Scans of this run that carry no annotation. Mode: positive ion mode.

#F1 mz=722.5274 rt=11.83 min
strong (>30%): 705.5007 579.3583 706.5028 580.3605 453.2141
medium (5-30%): 707.5078 720.5106 719.5215 578.5193 593.3774 454.2253 327.0727 467.2365 563.4998

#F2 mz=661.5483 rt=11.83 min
strong (>30%): 369.3067 387.3170 351.3033 333.2914 563.5032 352.2772 191.1054 647.5962 564.5035 629.5840 346.1857 214.1705 383.3338 397.3512

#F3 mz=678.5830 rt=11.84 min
strong (>30%): 385.3046 403.3149 349.2888 377.3142 395.3257 367.2942 411.3552
medium (5-30%): 563.5046 368.2836 279.2667 339.2975 386.3001 350.2664 378.3028

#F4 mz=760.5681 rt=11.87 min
strong (>30%): 725.5386 726.5633 224.0364
medium (5-30%): 191.1844 727.4351 225.0397 633.5319 661.5081 727.5497 532.4059 242.0179 301.0638 664.5424 184.0705

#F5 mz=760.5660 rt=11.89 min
strong (>30%): 725.5351 224.0358 727.4252 633.5395
medium (5-30%): 726.5334 433.2344 726.5690 194.1090 425.3408 240.0990 728.4259 226.0327 195.0014 721.5459

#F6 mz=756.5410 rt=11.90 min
strong (>30%): 224.0404
medium (5-30%): 433.2199 225.0396 632.4196 754.4763 272.1635 446.2339 226.0333 633.5568 239.1524 753.6802 390.2438 184.0774 753.5858

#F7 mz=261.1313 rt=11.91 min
strong (>30%): 261.1327
medium (5-30%): 204.0842 244.1194 206.1202 203.1518
weak (<5%): 195.0900

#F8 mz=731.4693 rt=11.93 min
strong (>30%): 731.4589 729.5756 728.4883
medium (5-30%): 435.1927 449.1989 195.0038 463.2234 695.5450 712.5504 719.5200 727.4808 184.0754 589.5288 717.4931

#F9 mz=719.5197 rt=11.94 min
strong (>30%): 195.0043 577.5215 719.5126 717.4427
medium (5-30%): 523.4692 593.3704 453.2216 327.0788 467.2382 580.3802 594.3770 578.5320 545.4583 717.5118

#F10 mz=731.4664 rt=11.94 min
strong (>30%): 731.4626 195.0038 728.4870 729.5836
medium (5-30%): 695.5363 729.4879 727.4982 630.5284 537.4910 719.5220 728.9939 436.1907 729.6436 300.2017

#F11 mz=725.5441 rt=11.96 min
strong (>30%): 725.5452 445.2319 579.3599 196.0944 236.1299 683.4594 706.5075 564.4984
medium (5-30%): 521.3710 234.1159 563.5083 301.3028 580.3469 585.4768

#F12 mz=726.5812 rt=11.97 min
strong (>30%): 445.2346 563.5085 685.4243 234.1106 196.0978 417.2496 724.4647 579.3687 706.5068 537.4824 336.0481
medium (5-30%): 603.5378 231.2103 712.5541

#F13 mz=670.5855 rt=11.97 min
strong (>30%): 385.3080 571.4685 549.4865 403.3181 667.5631 670.5845 415.2296 349.2842 303.1960 368.2774 386.3081 370.3188 253.2137
medium (5-30%): 277.1357

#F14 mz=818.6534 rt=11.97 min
strong (>30%): 818.6463 274.0498 706.5153
medium (5-30%): 707.5408 464.2784 762.4866 731.5024 722.4537 204.0576 418.2500 696.5762 762.5367 534.2535 478.9578

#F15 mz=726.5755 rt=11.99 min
strong (>30%): 585.4915 234.1087 445.2295 706.5035 446.2337 513.3358 589.5148 196.0916 433.2333 563.5191 427.2264 196.0563 601.9277 543.4741

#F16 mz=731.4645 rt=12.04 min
strong (>30%): 731.4587 195.0040
medium (5-30%): 589.5148 537.4960 729.6179 728.4863 729.5787 615.4946 449.2025 590.5222 695.5379 435.1889 684.4692 184.0687

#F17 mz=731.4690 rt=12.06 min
strong (>30%): 731.4583 195.0035 589.5157
medium (5-30%): 537.4862 590.5215 449.2127 184.0723 463.2167 729.5709 586.4943 591.5309 435.1852 539.4923 436.1880

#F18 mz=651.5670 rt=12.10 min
strong (>30%): 369.3119 351.2979 352.2850 397.3398 387.3186
medium (5-30%): 333.2911 651.5592 237.2228 334.3101 388.3237 395.3286 377.3126 366.3010 269.1936

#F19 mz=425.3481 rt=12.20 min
strong (>30%): 425.3502
medium (5-30%): 423.4593 237.0911 338.9936 183.0472 229.9500 322.3124 324.3572 366.2799 268.9453 339.0739 351.0281 363.1219 334.7949

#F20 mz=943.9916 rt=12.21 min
strong (>30%): 549.4878 943.9937 682.6302
medium (5-30%): 399.1988 535.4769 282.2769 362.9327 613.1520 447.1576 448.1576 600.1398 683.6364 722.4022 564.4993

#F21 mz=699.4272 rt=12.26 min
strong (>30%): 449.1968 467.2092 468.2155
medium (5-30%): 450.2107 431.2795 524.4870 426.1148 261.0360 357.2118 340.8690 603.5723 328.2287 461.1971 650.5645

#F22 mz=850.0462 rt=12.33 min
strong (>30%): 807.9993
medium (5-30%): 808.9960 457.1905 611.8455 326.9199 391.0413 760.5416 563.2079 214.9241 302.8300 287.9503 371.1030 621.1606 340.8742

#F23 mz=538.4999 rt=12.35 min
strong (>30%): 353.8164 353.7434 342.7784 352.0210 392.3681 364.2139 348.9286 460.9427 436.1769 376.8959 496.7737 376.8464 503.9953 363.0750

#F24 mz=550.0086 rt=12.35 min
strong (>30%): 398.0466 453.9504 377.2819 461.9893 274.0189 337.8362 389.2198 390.9136 494.2546 480.9849 350.9943 372.9825 403.7841 409.3178

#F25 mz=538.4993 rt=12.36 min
strong (>30%): 437.3132 389.4723 395.3056 390.0692 456.2551 344.9176 193.1369 347.0165 417.7411 429.3977 486.1848 360.9016 225.0162 232.9315

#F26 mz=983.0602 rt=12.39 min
strong (>30%): 922.0102 923.0138
medium (5-30%): 487.1454 924.0049 980.0120 805.9595 865.2871 300.0604 270.9116 796.9990 429.0790 656.7372 669.5780 239.0951

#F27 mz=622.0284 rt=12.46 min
strong (>30%): 622.0264
medium (5-30%): 539.9975 390.6720 558.0065 441.7325 254.9227 274.9305 359.8551 424.8221 425.9118 365.3339 193.9695 414.8168 492.2634

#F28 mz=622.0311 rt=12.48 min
strong (>30%): 622.0295
medium (5-30%): 287.9422 539.9995 389.7523 459.8868 465.8589 335.1902 582.0539 352.8782 441.8378 558.0318 490.8361 393.9641 541.0134

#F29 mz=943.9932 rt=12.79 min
strong (>30%): 943.9967
medium (5-30%): 333.9561 843.9773 822.5737 614.8709 672.5934 748.8231 752.8366 529.8951 644.7435 691.9127 804.6001 812.5797 672.2322

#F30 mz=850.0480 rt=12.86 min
strong (>30%): 808.0055
medium (5-30%): 809.0122 630.8563 730.2113 580.0731 393.0644 689.6447 721.8181 502.9004 678.6309 585.8826 476.8260 524.7832 422.8616

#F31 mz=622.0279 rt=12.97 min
strong (>30%): 622.0291
medium (5-30%): 540.0127 237.9172 416.3464 487.9140 400.8438 300.0421 317.0986 448.8001 558.0226 477.9917 425.9388 526.7757 570.8669

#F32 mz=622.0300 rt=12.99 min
strong (>30%): 622.0270
medium (5-30%): 540.0087 558.0192 341.9542 400.9132 332.9108 384.4542 460.4408 440.8752 202.0127 450.0262 538.0095 287.9513 212.9090

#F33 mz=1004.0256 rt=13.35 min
strong (>30%): 943.9902
medium (5-30%): 654.7804 945.0125 422.4753 922.0118 617.9200 856.7759 707.3369 930.6277 772.6521 945.0561 556.8001 759.0480 823.7783

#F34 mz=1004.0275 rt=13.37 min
strong (>30%): 943.9940
medium (5-30%): 701.2667 834.7679 697.7398 550.8724 945.0052 832.8329 690.8626 695.9131 943.8552 677.7024 994.9094 811.8237 631.9421

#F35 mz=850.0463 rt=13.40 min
strong (>30%): 808.0051 809.0099
medium (5-30%): 233.1216 575.0889 648.9608 355.0098 560.8044 577.7416 667.6300 832.8738 547.8433 730.7947 459.9968 574.3782

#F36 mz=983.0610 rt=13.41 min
strong (>30%): 922.0108
medium (5-30%): 923.0103 824.8564 620.7088 905.7559 378.0885 685.3785 724.6526 776.7724 896.7624 500.9896 802.2958 629.9779 731.6948

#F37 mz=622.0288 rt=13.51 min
strong (>30%): 622.0275
medium (5-30%): 540.0178 384.8155 434.3447 372.9162 221.1243 510.7486 469.0075 483.8076 319.1961 228.9801 423.8163 452.9093 252.8605

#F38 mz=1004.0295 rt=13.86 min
strong (>30%): 943.9890
medium (5-30%): 945.0295 720.7731 750.5846 720.6960 584.1351 597.7649 698.6567 707.9286 302.1426 847.8562 849.8443 636.6641 724.9238

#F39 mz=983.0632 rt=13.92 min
strong (>30%): 922.0106
medium (5-30%): 680.8461 923.0178 773.7968 594.0129 566.0074 427.9529 592.8448 886.6153 823.9492 922.2362 622.0009 683.9902 670.8920

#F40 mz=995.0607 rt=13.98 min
strong (>30%): 922.0131 923.0037
medium (5-30%): 427.4607 226.1549 416.8871 687.8837 281.9174 630.8675 829.8115 683.2898 741.9745 712.7906 977.9964 635.7930

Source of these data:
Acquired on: maXis
Method: C18 reversed phase, ESI, maXis Q-TOF
Run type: blank
Project: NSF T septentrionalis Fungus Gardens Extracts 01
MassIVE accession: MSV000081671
